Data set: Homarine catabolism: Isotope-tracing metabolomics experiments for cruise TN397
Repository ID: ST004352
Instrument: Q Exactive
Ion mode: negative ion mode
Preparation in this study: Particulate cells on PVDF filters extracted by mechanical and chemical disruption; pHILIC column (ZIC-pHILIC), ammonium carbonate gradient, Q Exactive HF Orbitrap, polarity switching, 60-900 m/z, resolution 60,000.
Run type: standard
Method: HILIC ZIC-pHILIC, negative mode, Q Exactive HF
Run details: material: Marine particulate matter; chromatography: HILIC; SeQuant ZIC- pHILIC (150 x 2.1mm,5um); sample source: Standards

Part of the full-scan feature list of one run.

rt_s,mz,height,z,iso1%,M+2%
1398,155.036,4.9e4,-,-,-
1398,196.072,4.3e4,-,-,-
1398,226.073,4.0e4,-,-,-
1399,183.067,3.9e4,-,-,-
1400,84.044,4.7e4,-,-,-
1402,228.070,5.8e4,-,-,-
1403,174.030,3.7e4,-,-,-
1404,146.035,2.3e5,-,-,-
1404,248.966,5.3e4,-,-,-
1405,230.105,4.2e4,-,-,-
1406,61.001,3.6e5,-,-,-
1406,117.928,4.5e4,-,-,-
1406,158.072,4.3e4,-,-,-
1406,208.072,4.0e4,-,-,-
1406,82.048,4.0e4,-,-,-
1407,206.068,5.6e4,-,-,-
1407,179.046,4.7e4,-,-,-
1408,109.023,4.5e4,-,-,-
1408,113.035,4.6e5,-,-,-
1408,61.036,1.2e5,-,-,-
1408,221.068,5.6e4,-,-,-
1408,140.034,4.8e4,-,-,-
1408,178.073,4.1e4,-,-,-
1409,96.008,4.3e5,-,-,-
1409,169.051,4.5e4,-,-,-
1410,214.079,5.9e4,-,-,-
1410,145.040,4.4e4,-,-,-
1410,227.057,4.3e4,-,-,-
1411,61.004,8.3e4,-,-,-
1411,126.066,3.8e4,-,-,-
1412,99.988,6.7e4,-,-,-
1412,183.067,4.8e4,-,-,-
1414,123.030,1.0e5,-,-,-
1414,119.060,9.3e4,-,-,-
1414,164.065,6.8e4,-,-,-
1414,101.982,4.8e4,-,-,-
1414,146.046,4.2e4,-,-,-
1414,226.074,3.8e4,-,-,-
1416,93.033,3.1e5,-,-,-
1416,151.014,4.7e4,-,-,-
1417,171.138,6.0e4,-,-,-
1417,164.057,5.8e4,-,-,-
1417,125.054,4.3e4,-,-,-
1418,61.998,1.0e5,-,-,-
1418,143.035,8.2e4,-,-,-
1418,220.084,6.9e4,-,-,-
1418,142.025,5.0e4,-,-,-
1418,123.993,4.3e4,-,-,-
1418,124.003,4.2e4,-,-,-
1419,207.953,5.9e4,-,-,-
1420,82.016,6.3e4,-,-,-
1420,230.068,6.1e4,-,-,-
1420,140.046,3.8e5,-,-,-
1420,93.020,7.0e4,-,-,-
1420,188.046,5.4e4,-,-,-
1421,144.019,7.2e4,-,-,-
1421,178.073,6.7e4,-,-,-
1421,119.048,5.5e4,-,-,-
1421,117.029,5.5e4,-,-,-
1421,120.027,5.5e4,-,-,-
1421,82.048,5.3e4,-,-,-
1421,76.969,4.9e4,-,-,-
1421,231.089,4.8e4,-,-,-
1422,133.040,2.9e5,-,-,-
1422,201.078,1.1e5,-,-,-
1422,246.100,6.5e4,-,-,-
1422,165.066,5.8e4,-,-,-
1422,162.078,5.7e4,-,-,-
1422,126.066,5.2e4,-,-,-
1422,148.014,5.2e4,-,-,-
1423,61.017,3.8e5,-,-,-
1423,146.035,3.2e5,-,-,-
1423,116.024,3.1e5,-,-,-
1423,89.013,2.7e5,-,-,-
1423,135.055,1.7e5,-,-,-
1423,77.990,6.8e4,-,-,-
1423,222.930,6.0e4,-,-,-
1423,174.030,5.5e4,-,-,-
1423,163.026,4.9e4,-,-,-
1423,208.073,4.4e4,-,-,-
1423,185.082,4.2e4,-,-,-
1424,61.009,9.1e4,-,-,-
1424,244.084,7.8e4,-,-,-
1424,156.942,5.2e4,-,-,-
1425,116.034,1.3e5,-,-,-
1425,200.057,6.9e4,-,-,-
1426,132.019,1.6e5,-,-,-
1426,96.959,1.2e5,-,-,-
1426,108.044,8.5e4,-,-,-
1426,96.044,8.4e4,-,-,-
1426,174.041,5.3e4,-,-,-
1427,206.057,4.3e4,-,-,-
1428,195.052,7.9e4,-,-,-
1428,100.022,6.3e4,-,-,-
1429,61.002,3.1e5,-,-,-
1429,74.019,5.6e4,-,-,-
1429,152.034,4.1e4,-,-,-
1432,80.013,6.2e4,-,-,-
1432,96.976,5.6e4,-,-,-
1432,185.046,5.4e4,-,-,-
1433,94.004,4.0e5,-,-,-
1433,98.035,3.4e5,-,-,-
1433,117.020,1.6e5,-,-,-
1433,63.961,1.1e5,-,-,-
1433,106.016,8.4e4,-,-,-
1433,78.991,7.2e4,-,-,-
1433,204.089,6.7e4,-,-,-
1433,108.008,5.7e4,-,-,-
1433,208.950,5.0e4,-,-,-
1433,125.054,4.6e4,-,-,-
1433,183.041,4.6e4,-,-,-
1433,161.083,4.5e4,-,-,-
1433,246.100,4.1e4,-,-,-
1434,139.050,4.3e5,-,-,-
1434,67.029,3.5e5,-,-,-
1434,129.030,2.8e5,-,-,-
1434,84.027,2.6e5,-,-,-
1434,109.003,1.7e5,-,-,-
1434,79.029,1.5e5,-,-,-
1434,118.004,9.6e4,-,-,-
1434,107.037,6.4e4,-,-,-
1434,103.029,5.3e4,-,-,-
1434,171.040,4.8e4,-,-,-
1434,228.070,5.8e4,-,-,-
1435,87.008,4.2e5,-,-,-
1435,141.984,4.3e4,-,-,-
1436,61.027,1.1e5,-,-,-
1436,61.036,1.0e5,-,-,-
1436,214.081,7.8e4,-,-,-
1436,91.039,7.0e4,-,-,-
1437,83.032,8.4e4,-,-,-
1437,139.062,5.8e4,-,-,-
1437,111.008,5.4e4,-,-,-
1438,172.976,5.1e4,-,-,-
1439,137.046,1.7e5,-,-,-
1439,93.000,6.8e4,-,-,-
1439,228.089,4.4e4,-,-,-
1440,117.029,4.1e4,-,-,-
1440,226.866,4.0e4,-,-,-
1441,96.969,2.9e5,-,-,-
1442,61.004,9.0e4,-,-,-
1442,125.046,3.8e4,-,-,-
1443,61.037,7.0e4,-,-,-
1443,219.088,6.0e4,-,-,-
1443,184.062,5.9e4,-,-,-
1443,161.083,5.0e4,-,-,-
1443,138.913,4.9e4,-,-,-
1443,263.912,4.6e4,-,-,-
1443,151.014,4.0e4,-,-,-
1444,191.093,7.1e4,-,-,-
1444,164.057,6.4e4,-,-,-
1444,230.068,6.1e4,-,-,-
1444,112.022,5.6e4,-,-,-
1444,102.027,5.3e4,-,-,-
1444,248.966,5.1e4,-,-,-
1444,115.003,4.7e4,-,-,-
1444,174.940,4.4e4,-,-,-
1444,174.078,3.8e4,-,-,-
1445,115.006,5.2e4,-,-,-
1445,162.078,4.7e4,-,-,-
1445,132.029,3.9e4,-,-,-
1446,141.030,2.4e5,-,-,-
1446,61.027,7.2e4,-,-,-
1446,109.023,5.4e4,-,-,-
1446,123.008,5.0e4,-,-,-
1446,159.040,4.7e4,-,-,-
1447,100.003,3.3e5,-,-,-
1447,124.039,9.8e4,-,-,-
1448,112.998,2.3e5,-,-,-
1448,171.138,5.8e4,-,-,-
1449,61.009,8.6e4,-,-,-
1449,99.988,7.2e4,-,-,-
1449,95.979,6.0e4,-,-,-
1449,124.998,4.9e4,-,-,-
1449,142.050,4.6e4,-,-,-
1449,97.028,4.2e4,-,-,-
1451,169.051,4.5e4,-,-,-
1452,61.017,4.2e5,-,-,-
1452,153.030,2.0e5,-,-,-
1452,138.038,7.0e4,-,-,-
1452,166.025,6.7e4,-,-,-
1452,198.052,5.0e4,-,-,-
1452,112.027,4.7e4,-,-,-
1453,101.035,3.2e5,-,-,-
1453,135.019,2.5e5,-,-,-
1453,115.014,2.4e5,-,-,-
1453,137.046,2.0e5,-,-,-
1453,63.961,1.1e5,-,-,-
1453,61.027,1.0e5,-,-,-
1453,104.034,5.9e4,-,-,-
1453,126.066,5.6e4,-,-,-
1453,144.019,5.4e4,-,-,-
1453,124.003,4.8e4,-,-,-
1453,103.029,4.2e4,-,-,-
1453,176.065,4.0e4,-,-,-
1453,204.052,3.8e4,-,-,-
1454,61.036,7.7e4,-,-,-
1454,200.057,7.7e4,-,-,-
1454,106.016,7.3e4,-,-,-
1454,80.000,6.7e4,-,-,-
